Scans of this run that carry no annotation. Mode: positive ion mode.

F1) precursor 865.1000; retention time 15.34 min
351.2086 26
475.0020 15
515.0601 11
572.0408 11
633.6035 16
662.2239 11
699.4579 15
816.5881 13
824.9578 15
865.0894 100

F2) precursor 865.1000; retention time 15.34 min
117.0883 5
211.1232 4
239.2017 6
648.4152 5
780.5506 7
781.6047 9
865.1028 100

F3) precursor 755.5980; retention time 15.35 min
101.0960 5
233.2285 6
255.0544 3
523.7960 4
523.8364 4
534.3106 4
639.4763 4
671.8390 4
710.5046 4
755.6028 100

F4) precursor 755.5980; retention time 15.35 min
235.1290 8
259.1321 4
388.2025 3
402.3467 6
494.3000 3
595.6857 3
605.3103 3
709.5895 3
742.3598 3
755.6080 100

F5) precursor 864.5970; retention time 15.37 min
137.0983 6
281.2581 8
315.1275 11
330.1906 8
428.3481 10
537.4968 15
673.6639 6
783.7191 7
853.5914 10
864.5931 100

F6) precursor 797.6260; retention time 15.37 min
139.1199 10
216.1417 7
341.3056 33
429.2877 9
617.4951 7
725.1522 8
769.5065 8
769.9674 8
776.5143 9
797.6200 100

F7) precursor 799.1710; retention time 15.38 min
109.0951 28
288.0541 100
491.4363 30
594.1771 31
718.9584 35
739.6940 36
753.6781 34
754.6788 30
759.4971 29
780.5866 36

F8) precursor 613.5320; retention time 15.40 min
133.0840 100
177.1258 30
265.1724 32
273.0447 42
309.1899 44
356.0652 29
357.3278 29
463.2803 29
573.5133 30
597.9567 30

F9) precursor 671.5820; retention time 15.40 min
89.0563 5
207.0946 4
583.5735 10
612.5310 6
613.5535 5
625.5346 5
631.5870 6
648.7832 9
653.5824 12
671.5844 100

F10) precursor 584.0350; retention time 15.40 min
133.0851 68
133.0945 53
221.1414 89
241.2483 50
243.0919 53
371.2368 53
556.3605 100

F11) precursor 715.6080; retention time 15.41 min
179.1064 4
282.1566 7
380.7470 5
472.8041 4
552.4949 5
627.5895 14
630.6176 5
657.5642 4
688.9445 5
715.6183 100

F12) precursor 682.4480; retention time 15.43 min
147.0053 68
341.3348 79
394.6625 75
429.1025 96
435.1372 100
439.2889 82
554.4977 79
579.4636 75
583.8893 71
667.6410 96

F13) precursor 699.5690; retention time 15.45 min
191.0793 66
307.2698 43
357.2448 67
361.0123 69
419.1599 47
435.2857 41
439.3638 38
481.2452 47
644.3218 41
678.4911 100

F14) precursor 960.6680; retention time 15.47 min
484.1523 3
552.3982 3
572.7947 3
683.5961 5
684.4988 3
749.2483 5
803.6118 3
878.9452 3
942.8341 3
960.6660 100

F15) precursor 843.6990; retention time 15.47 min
104.1046 5
107.9695 5
321.2366 10
333.2072 5
488.5813 5
624.4287 5
653.1651 11
803.5513 5
826.7233 6
843.7089 100

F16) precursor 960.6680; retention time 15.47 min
287.1712 7
606.8724 3
655.0074 3
686.1392 3
707.3136 3
808.8522 3
875.6265 4
898.1412 3
919.7391 3
960.6544 100

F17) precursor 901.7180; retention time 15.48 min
163.0683 6
186.1169 9
308.8514 6
422.2900 6
547.1212 6
621.3334 8
734.9031 10
795.1704 7
865.6700 6
901.7098 100

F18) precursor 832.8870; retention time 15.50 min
210.9984 19
221.0840 17
234.1746 19
335.8808 21
511.3120 35
612.6642 42
796.7094 17
804.5559 17
821.6870 21
832.8872 100

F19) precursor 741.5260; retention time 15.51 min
283.0555 10
394.1630 10
454.3586 10
492.2108 13
513.3762 10
542.3503 13
545.7624 10
551.3277 9
703.5681 8
741.5346 100

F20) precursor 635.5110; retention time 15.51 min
111.1176 25
283.0624 24
342.6752 32
381.2921 19
427.2046 25
457.3822 19
490.4706 51
563.4195 27
571.5182 23
607.3647 100

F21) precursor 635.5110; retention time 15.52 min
166.9146 92
269.2479 83
335.2576 75
482.5649 83
551.3806 83
607.3574 100
608.3750 88
608.3932 88

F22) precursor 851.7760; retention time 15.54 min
213.1157 5
495.0130 6
529.5305 7
685.4211 6
707.4482 6
715.9606 6
770.3850 8
805.6465 5
810.9876 10
851.7791 100

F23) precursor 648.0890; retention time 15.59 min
290.9376 5
495.2675 25
551.3303 100
552.3433 11
607.3874 58
608.3743 5
608.4039 21
648.0956 21

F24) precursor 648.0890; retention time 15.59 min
490.3703 10
495.2643 46
496.2530 18
551.3318 100
552.3444 26
567.3646 6
607.3727 9
607.3976 57
608.3967 40
648.0969 39

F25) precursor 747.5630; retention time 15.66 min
195.0945 32
361.2226 38
437.2770 35
457.1834 37
460.0781 32
476.9745 30
519.3130 41
530.1244 40
666.9622 100
687.6418 70

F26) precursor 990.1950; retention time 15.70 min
414.4248 3
425.3065 3
633.5744 3
682.5624 6
733.6387 3
784.0029 3
866.9236 4
908.8932 3
976.4815 4
990.1815 100

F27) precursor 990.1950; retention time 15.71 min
379.7524 69
739.4888 41
746.7002 41
756.5192 36
799.7441 45
841.0562 41
871.7601 34
889.6260 100
928.5389 67
971.7502 47

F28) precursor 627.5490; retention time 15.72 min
395.0461 8
416.4668 8
453.0124 11
500.9797 11
583.4531 11
587.5366 82
587.5601 100
589.5621 15
591.3839 10
612.4298 13

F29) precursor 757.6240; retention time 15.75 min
534.5641 9
557.5215 7
558.5428 7
587.4811 7
587.5573 8
641.5217 9
690.5321 7
697.6025 7
729.8315 9
757.6177 100

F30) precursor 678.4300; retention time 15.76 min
159.1176 73
258.1154 73
270.9718 69
302.2068 88
399.1422 92
443.8706 69
569.2615 81
635.3260 88
678.4276 100

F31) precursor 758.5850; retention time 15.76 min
297.0854 19
343.0072 8
364.2953 11
415.0511 13
463.0591 7
504.1154 14
654.6375 8
667.4373 7
711.5313 7
758.5953 100

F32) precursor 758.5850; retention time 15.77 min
101.1207 68
139.0802 65
281.0620 100
395.9557 68
402.7424 78
516.3671 60
518.9426 97
523.4974 87
632.4180 87
718.0027 95

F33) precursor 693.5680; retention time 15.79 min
420.4276 5
425.3079 5
439.1604 6
603.4139 7
652.9941 6
693.5757 100

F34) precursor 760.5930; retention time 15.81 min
97.0797 42
324.0777 43
397.3418 100
467.3220 79
485.9342 42
591.1239 38
625.8696 42
716.9666 51
737.4927 60
742.7112 43

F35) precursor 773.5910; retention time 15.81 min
283.9659 37
355.0748 37
403.9843 46
445.1281 39
452.0424 56
615.5989 39
692.9703 40
755.6548 100
760.1638 53
764.1620 42

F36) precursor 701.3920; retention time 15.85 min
121.1024 33
151.1581 68
176.0392 62
384.3501 100
585.5274 37
615.4767 55
615.5339 33
627.5603 33
661.4224 37
681.4445 50

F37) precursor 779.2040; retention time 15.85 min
323.3246 11
346.7912 8
439.0055 9
448.1159 9
473.2086 7
475.4904 8
514.3897 10
545.3748 7
760.6012 9
779.2109 100

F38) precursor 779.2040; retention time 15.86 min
239.2378 6
371.1021 7
393.2781 6
491.3286 7
507.4291 7
524.4713 6
692.4494 13
701.7966 6
721.9692 7
779.2063 100

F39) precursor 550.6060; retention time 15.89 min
128.0756 100
210.1533 57
332.9350 45
338.1968 53
349.1982 34

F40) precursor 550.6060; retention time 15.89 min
151.0749 68
171.1029 70
261.1065 40
263.1228 55
334.9033 40
347.9706 66
384.2078 45
404.9627 62
427.0214 45
460.4118 100

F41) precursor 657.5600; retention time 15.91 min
117.0279 43
143.1103 68
177.1143 65
236.1120 38
459.2839 72
558.5371 50
558.9564 35
599.5709 35
617.9307 55
639.6106 100

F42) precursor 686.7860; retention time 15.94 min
133.9829 7
177.1134 8
341.0067 9
455.2207 7
459.9286 6
474.0779 7
551.2116 6
631.5175 9
677.5057 6
686.7832 100

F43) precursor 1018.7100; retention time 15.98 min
123.1142 6
647.9239 5
724.6314 7
758.6913 5
778.3349 6
853.5893 5
960.7729 15
973.6278 6
977.9211 8
1018.7114 100

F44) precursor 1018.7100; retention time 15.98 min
395.0984 7
578.9550 6
634.6213 5
671.9330 5
697.0298 5
911.4968 5
956.8033 7
968.6472 5
1018.7032 100

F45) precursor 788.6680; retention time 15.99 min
189.0559 13
292.9548 11
326.8991 13
370.3121 25
487.4313 16
587.5206 11
657.9908 11
664.4755 22
761.8811 17
788.6713 100

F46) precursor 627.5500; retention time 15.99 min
177.1225 82
239.1794 41
281.9925 45
321.1465 41
326.9460 82
415.2665 100
497.0252 51
525.4451 41
584.2021 59
619.8947 39

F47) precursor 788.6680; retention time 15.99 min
255.1214 43
265.1333 46
312.7661 67
415.1208 57
431.1444 52
573.9099 67
574.4886 50
590.8700 100
628.7756 52
733.4848 61

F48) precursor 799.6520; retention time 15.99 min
99.0825 39
205.0908 72
213.1512 45
281.9257 73
575.4202 51
594.3754 100
655.6081 39
670.5553 88
697.5914 39
754.5934 45

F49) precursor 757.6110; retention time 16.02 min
158.9664 4
227.1343 9
238.1480 4
333.2816 5
396.2530 5
480.4527 5
525.7574 4
673.3611 4
736.9879 5
757.6158 100

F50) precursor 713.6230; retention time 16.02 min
153.0560 6
237.1832 7
351.2988 7
438.8401 6
478.0647 6
580.0252 11
598.5804 11
655.6211 28
659.9433 7
713.6328 100

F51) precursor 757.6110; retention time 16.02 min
107.9774 4
281.0544 4
281.2426 5
282.0449 3
503.0888 3
676.0219 4
711.9783 5
713.4293 4
733.2838 5
757.6184 100

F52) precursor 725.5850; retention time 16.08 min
139.9115 15
318.9393 17
320.2808 12
341.9475 12
413.2372 13
420.8813 11
685.4241 56
685.4459 100
686.0052 11
686.4388 12

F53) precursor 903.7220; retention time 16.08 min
414.8235 5
529.9977 5
616.8216 5
746.5839 5
783.6298 5
787.6384 5
837.2120 8
870.1072 17
903.7128 100

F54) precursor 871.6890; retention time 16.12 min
354.9755 60
380.2112 58
434.2792 70
594.3927 63
598.2133 60
714.5247 53
744.7260 70
795.5229 65
811.7113 100
815.3282 83

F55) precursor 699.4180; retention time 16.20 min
179.0671 39
272.1923 52
347.3022 100
456.9460 74
531.3203 39
557.5264 65
583.3903 61
652.7471 41
653.4544 48
689.1087 43

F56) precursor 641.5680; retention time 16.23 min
274.1377 7
287.2807 7
330.0024 7
369.0216 7
415.2588 9
421.9445 7
514.9004 7
581.5633 7
601.3784 12
641.5702 100

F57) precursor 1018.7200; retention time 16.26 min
357.0739 15
365.0758 10
376.0641 10
598.1375 10
659.2114 10
729.6346 10
815.8963 9
850.2482 17
888.7521 8
1018.7067 100

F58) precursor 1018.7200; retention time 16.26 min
731.9750 5
837.7836 4
899.7776 4
905.9942 4
933.8151 4
957.9376 6
960.9842 4
979.0018 4
1009.5770 6
1018.7096 100

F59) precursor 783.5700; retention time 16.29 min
59.0536 10
191.1730 6
345.1338 6
385.9223 5
421.2961 5
438.1113 7
527.3272 7
541.3339 9
667.4584 6
783.5761 100

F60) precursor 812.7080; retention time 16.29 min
404.8996 41
410.2456 100
459.2769 39
611.5369 41
697.4354 41
731.9395 41
753.6873 90
766.4954 41
767.4536 49
790.8948 43

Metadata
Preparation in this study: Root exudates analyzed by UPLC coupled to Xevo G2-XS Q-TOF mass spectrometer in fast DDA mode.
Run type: pooled QC
Project: CoverCrop RootExudates LCMS/MS DDA
